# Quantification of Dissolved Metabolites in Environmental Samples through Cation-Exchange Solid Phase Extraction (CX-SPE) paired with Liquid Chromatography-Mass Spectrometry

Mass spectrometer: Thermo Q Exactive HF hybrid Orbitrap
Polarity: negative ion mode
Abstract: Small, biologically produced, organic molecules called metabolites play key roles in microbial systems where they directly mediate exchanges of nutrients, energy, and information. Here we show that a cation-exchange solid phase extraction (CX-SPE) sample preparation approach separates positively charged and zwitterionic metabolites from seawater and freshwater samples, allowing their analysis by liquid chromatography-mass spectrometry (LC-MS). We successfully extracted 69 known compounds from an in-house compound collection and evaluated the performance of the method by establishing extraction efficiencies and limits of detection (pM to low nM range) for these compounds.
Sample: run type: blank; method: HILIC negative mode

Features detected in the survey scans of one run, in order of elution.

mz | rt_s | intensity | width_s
99.925 | 3 | 5.3e4 | 4
225.046 | 4 | 4.5e4 | 6
244.065 | 5 | 7.4e4 | 5
94.994 | 5 | 6.7e4 | 6
101.982 | 6 | 7.0e4 | 3
73.016 | 7 | 2.5e5 | 6
88.003 | 8 | 2.4e5 | 6
82.953 | 8 | 2.1e5 | 3
72.992 | 8 | 2.1e5 | 10
71.013 | 8 | 1.7e5 | 15
115.920 | 8 | 1.6e5 | 3
112.014 | 8 | 1.2e5 | 13
98.955 | 8 | 9.8e4 | 7
63.991 | 8 | 8.2e4 | 7
113.023 | 8 | 6.0e4 | 16
195.906 | 9 | 3.2e5 | 5
115.003 | 9 | 2.5e5 | 11
87.008 | 9 | 2.5e5 | 315
112.985 | 9 | 2.4e5 | 6
96.008 | 9 | 2.3e5 | 54
112.998 | 9 | 2.0e5 | 21
85.040 | 9 | 1.7e5 | 19
165.019 | 9 | 1.6e5 | 14
99.055 | 9 | 1.5e5 | 6
192.911 | 9 | 1.0e5 | 6
74.024 | 9 | 1.0e5 | 20
87.019 | 9 | 1.0e5 | 8
146.024 | 9 | 9.4e4 | 88
180.499 | 9 | 9.2e4 | 6
100.003 | 9 | 8.8e4 | 6
61.036 | 9 | 8.0e4 | 17
134.046 | 9 | 8.0e4 | 13
115.039 | 9 | 7.8e4 | 29
129.018 | 9 | 5.8e4 | 7
115.014 | 9 | 4.7e4 | 13
175.062 | 10 | 3.5e5 | 20
138.067 | 10 | 3.2e5 | 16
93.008 | 10 | 3.2e5 | 8
108.056 | 10 | 3.1e5 | 9
97.040 | 10 | 3.1e5 | 11
123.067 | 10 | 2.9e5 | 8
149.046 | 10 | 2.6e5 | 13
73.028 | 10 | 2.3e5 | 295
160.051 | 10 | 2.2e5 | 8
160.062 | 10 | 2.1e5 | 8
125.035 | 10 | 2.0e5 | 9
161.046 | 10 | 2.0e5 | 16
84.019 | 10 | 1.8e5 | 8
111.019 | 10 | 1.7e5 | 17
94.040 | 10 | 1.6e5 | 8
164.046 | 10 | 1.5e5 | 8
94.029 | 10 | 1.4e5 | 16
113.035 | 10 | 1.3e5 | 18
152.046 | 10 | 1.3e5 | 9
98.035 | 10 | 1.2e5 | 16
137.046 | 10 | 1.2e5 | 8
95.060 | 10 | 1.1e5 | 7
84.044 | 10 | 1.1e5 | 9
135.030 | 10 | 1.1e5 | 14
188.057 | 10 | 9.8e4 | 13
138.030 | 10 | 9.4e4 | 11
112.039 | 10 | 8.9e4 | 13
101.035 | 10 | 8.6e4 | 7
125.071 | 10 | 8.5e4 | 4
149.083 | 10 | 7.8e4 | 17
93.045 | 10 | 7.1e4 | 10
126.030 | 10 | 7.0e4 | 16
61.027 | 10 | 6.9e4 | 9
151.051 | 10 | 6.5e4 | 12
223.074 | 10 | 6.4e4 | 9
80.024 | 10 | 6.2e4 | 5
308.049 | 10 | 6.0e4 | 10
112.051 | 10 | 5.5e4 | 7
139.062 | 10 | 5.5e4 | 12
141.066 | 10 | 5.4e4 | 22
265.158 | 10 | 4.6e4 | 29
90.009 | 11 | 3.1e5 | 11
173.083 | 11 | 2.6e5 | 13
121.040 | 11 | 2.6e5 | 16
144.056 | 11 | 2.5e5 | 13
146.072 | 11 | 2.4e5 | 21
189.078 | 11 | 2.2e5 | 13
162.078 | 11 | 2.2e5 | 12
172.062 | 11 | 2.2e5 | 16
116.024 | 11 | 2.2e5 | 12
89.013 | 11 | 2.1e5 | 11
198.078 | 11 | 2.1e5 | 20
187.062 | 11 | 2.0e5 | 16
190.073 | 11 | 1.9e5 | 13
119.061 | 11 | 1.8e5 | 11
185.083 | 11 | 1.8e5 | 5
202.073 | 11 | 1.7e5 | 21
200.094 | 11 | 1.7e5 | 12
183.067 | 11 | 1.7e5 | 5
135.056 | 11 | 1.7e5 | 13
173.046 | 11 | 1.6e5 | 17
174.078 | 11 | 1.6e5 | 21
216.089 | 11 | 1.6e5 | 21
119.024 | 11 | 1.3e5 | 12
225.090 | 11 | 1.3e5 | 12
